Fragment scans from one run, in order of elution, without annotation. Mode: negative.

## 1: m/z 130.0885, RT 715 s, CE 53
61.988 -> I=100
88.041 -> I=9
130.089 -> I=8
91.990 -> I=6
128.136 -> I=5
112.985 -> I=5
84.998 -> I=4

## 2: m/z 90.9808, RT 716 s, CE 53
56.607 -> I=100
83.478 -> I=100
68.114 -> I=97
53.847 -> I=94
66.114 -> I=90

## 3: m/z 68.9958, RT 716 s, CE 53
64.287 -> I=100
54.664 -> I=88

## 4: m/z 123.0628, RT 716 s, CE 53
77.029 -> I=100
113.685 -> I=54
99.797 -> I=54
92.596 -> I=53
57.829 -> I=51
56.294 -> I=44

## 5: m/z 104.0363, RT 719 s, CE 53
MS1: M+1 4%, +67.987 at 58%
74.025 -> I=100
72.009 -> I=54
104.037 -> I=44

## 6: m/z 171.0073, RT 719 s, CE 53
104.036 -> I=100
74.025 -> I=66
72.009 -> I=31
98.265 -> I=7
59.774 -> I=5
51.511 -> I=5
106.557 -> I=5
98.798 -> I=5
59.885 -> I=5
155.417 -> I=5
74.241 -> I=5
76.475 -> I=5
54.104 -> I=5
68.526 -> I=5
60.139 -> I=5

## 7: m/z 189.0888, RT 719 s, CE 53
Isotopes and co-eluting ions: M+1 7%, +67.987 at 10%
61.988 -> I=100
145.063 -> I=21
74.025 -> I=6
127.053 -> I=5
101.073 -> I=5
97.042 -> I=5
91.993 -> I=4
104.037 -> I=4
165.127 -> I=4

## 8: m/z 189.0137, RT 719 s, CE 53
61.988 -> I=100
145.063 -> I=24
101.073 -> I=12
74.025 -> I=10
97.042 -> I=8
183.848 -> I=5
58.030 -> I=5
141.122 -> I=4
174.914 -> I=4
62.033 -> I=4

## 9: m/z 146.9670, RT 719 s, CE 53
61.988 -> I=100
81.997 -> I=12
131.792 -> I=9
85.267 -> I=8
89.154 -> I=8
77.641 -> I=8
50.804 -> I=7

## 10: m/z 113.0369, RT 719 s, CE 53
68.996 -> I=100

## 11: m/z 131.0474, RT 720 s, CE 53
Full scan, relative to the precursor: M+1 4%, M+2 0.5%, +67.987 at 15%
91.988 -> I=100
71.410 -> I=85
67.421 -> I=84
95.257 -> I=78

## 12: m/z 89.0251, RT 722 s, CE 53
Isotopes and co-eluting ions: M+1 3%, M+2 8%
89.025 -> I=100
71.014 -> I=3
87.009 -> I=3
68.056 -> I=2
66.992 -> I=2

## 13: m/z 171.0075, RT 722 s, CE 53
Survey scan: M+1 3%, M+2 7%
78.959 -> I=100
171.008 -> I=3

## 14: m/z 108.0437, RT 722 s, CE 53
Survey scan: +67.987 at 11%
77.029 -> I=100
63.962 -> I=100
108.044 -> I=72
75.013 -> I=65
91.992 -> I=27
61.988 -> I=19

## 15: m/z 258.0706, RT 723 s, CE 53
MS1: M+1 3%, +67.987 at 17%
91.992 -> I=100
113.037 -> I=99
114.021 -> I=89
72.009 -> I=71
131.049 -> I=71
104.037 -> I=70
72.081 -> I=66
258.071 -> I=65
218.745 -> I=64
120.092 -> I=64
88.038 -> I=61
248.981 -> I=61
77.053 -> I=59
81.970 -> I=56

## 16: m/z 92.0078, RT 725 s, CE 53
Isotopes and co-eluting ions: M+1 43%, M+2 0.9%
57.795 -> I=100
76.806 -> I=86

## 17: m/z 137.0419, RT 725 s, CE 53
92.048 -> I=100
137.042 -> I=45
74.024 -> I=33
119.019 -> I=28
91.990 -> I=19
114.008 -> I=12
83.929 -> I=12

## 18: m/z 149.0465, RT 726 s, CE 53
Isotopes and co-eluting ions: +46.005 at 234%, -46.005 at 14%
59.014 -> I=100
96.480 -> I=41
143.974 -> I=41
85.039 -> I=39
68.296 -> I=36
58.274 -> I=34
64.465 -> I=34
66.525 -> I=33

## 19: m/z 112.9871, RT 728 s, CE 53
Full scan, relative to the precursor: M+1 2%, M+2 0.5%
68.996 -> I=100
112.987 -> I=4

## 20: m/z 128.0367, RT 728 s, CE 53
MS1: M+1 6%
128.037 -> I=100
112.320 -> I=15
60.372 -> I=13
111.183 -> I=13
54.099 -> I=12
124.779 -> I=12

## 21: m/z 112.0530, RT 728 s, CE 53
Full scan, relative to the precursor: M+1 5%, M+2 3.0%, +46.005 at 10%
112.053 -> I=100
102.162 -> I=3
60.195 -> I=3
58.881 -> I=3

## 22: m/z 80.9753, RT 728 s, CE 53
76.706 -> I=100
53.113 -> I=96
62.180 -> I=96

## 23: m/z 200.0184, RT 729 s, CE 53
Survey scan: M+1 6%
88.041 -> I=100
132.031 -> I=95
91.990 -> I=52
162.191 -> I=35
97.053 -> I=32
56.058 -> I=29

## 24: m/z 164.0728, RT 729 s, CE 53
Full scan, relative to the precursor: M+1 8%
72.009 -> I=100
164.073 -> I=81
156.860 -> I=65
75.979 -> I=55

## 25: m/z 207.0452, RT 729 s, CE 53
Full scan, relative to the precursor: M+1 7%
195.115 -> I=100
164.389 -> I=85
76.666 -> I=82
78.999 -> I=77
63.462 -> I=75
84.602 -> I=74
58.311 -> I=67

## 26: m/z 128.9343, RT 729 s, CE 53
84.944 -> I=100
101.407 -> I=35
65.783 -> I=34
78.767 -> I=33
123.427 -> I=32
100.223 -> I=31
102.515 -> I=29
55.265 -> I=27

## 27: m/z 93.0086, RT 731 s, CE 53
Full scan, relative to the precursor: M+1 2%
79.907 -> I=100
93.010 -> I=92
65.014 -> I=84

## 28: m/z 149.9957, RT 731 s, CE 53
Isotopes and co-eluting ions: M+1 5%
149.996 -> I=100
91.990 -> I=46
97.156 -> I=41
69.495 -> I=40
58.094 -> I=37
63.790 -> I=36
55.243 -> I=35

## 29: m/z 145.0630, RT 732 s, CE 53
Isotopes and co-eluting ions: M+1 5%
145.063 -> I=100
91.991 -> I=63
101.073 -> I=46
88.042 -> I=37
84.046 -> I=37
53.956 -> I=23

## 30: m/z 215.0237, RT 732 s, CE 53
80.966 -> I=100
59.014 -> I=15
91.990 -> I=12
128.064 -> I=10
129.859 -> I=9
75.941 -> I=8
75.010 -> I=8

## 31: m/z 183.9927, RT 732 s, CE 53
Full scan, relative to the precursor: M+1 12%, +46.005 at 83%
68.996 -> I=100
69.999 -> I=41
113.990 -> I=28
91.991 -> I=17
166.990 -> I=17
173.076 -> I=15
93.033 -> I=14
53.971 -> I=11

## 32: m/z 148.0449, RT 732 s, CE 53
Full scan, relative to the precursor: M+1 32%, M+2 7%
91.991 -> I=100
78.450 -> I=82
74.304 -> I=81
135.356 -> I=76
68.812 -> I=74
70.899 -> I=74
82.360 -> I=73
64.743 -> I=73

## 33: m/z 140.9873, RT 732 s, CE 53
91.994 -> I=100
91.741 -> I=97
63.777 -> I=87
104.035 -> I=87
81.501 -> I=85
73.748 -> I=80

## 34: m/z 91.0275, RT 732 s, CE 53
85.596 -> I=100
78.295 -> I=98
78.499 -> I=98
56.624 -> I=89
72.066 -> I=87
69.801 -> I=82
59.336 -> I=81
52.432 -> I=77

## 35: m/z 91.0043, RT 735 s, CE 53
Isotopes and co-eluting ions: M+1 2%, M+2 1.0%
74.539 -> I=100
67.508 -> I=87

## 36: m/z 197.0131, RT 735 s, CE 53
91.991 -> I=100
103.583 -> I=33
186.874 -> I=33
122.706 -> I=31
86.714 -> I=29
54.260 -> I=29
87.379 -> I=28

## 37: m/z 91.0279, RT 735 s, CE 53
89.073 -> I=100
86.922 -> I=92
53.981 -> I=83
91.030 -> I=79
59.954 -> I=77
76.035 -> I=77
85.029 -> I=73
75.910 -> I=72
81.911 -> I=69
60.952 -> I=69
69.922 -> I=67

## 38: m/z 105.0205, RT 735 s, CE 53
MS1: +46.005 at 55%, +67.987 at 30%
59.014 -> I=100
105.021 -> I=34
64.340 -> I=15
69.432 -> I=14
62.617 -> I=14
73.741 -> I=13
68.192 -> I=13
77.170 -> I=12
66.694 -> I=12
64.856 -> I=12

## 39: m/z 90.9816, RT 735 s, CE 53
71.394 -> I=100

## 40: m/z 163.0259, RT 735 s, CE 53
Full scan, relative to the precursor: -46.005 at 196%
91.990 -> I=100
133.389 -> I=56
80.359 -> I=55
71.864 -> I=55
63.282 -> I=49

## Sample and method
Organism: Mus musculus
MS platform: Thermo Q Exactive Orbitrap
Sample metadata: time: 4 h after injection; dose: 3 µg per mouse; material: duodenum intestinal content; treatment: intracerebroventricular leptin; sample source: Intestinal content; chromatography: HILIC; Merck SeQuant ZIC-HILIC (150 x 2.1 mm, 5 µm)
Study: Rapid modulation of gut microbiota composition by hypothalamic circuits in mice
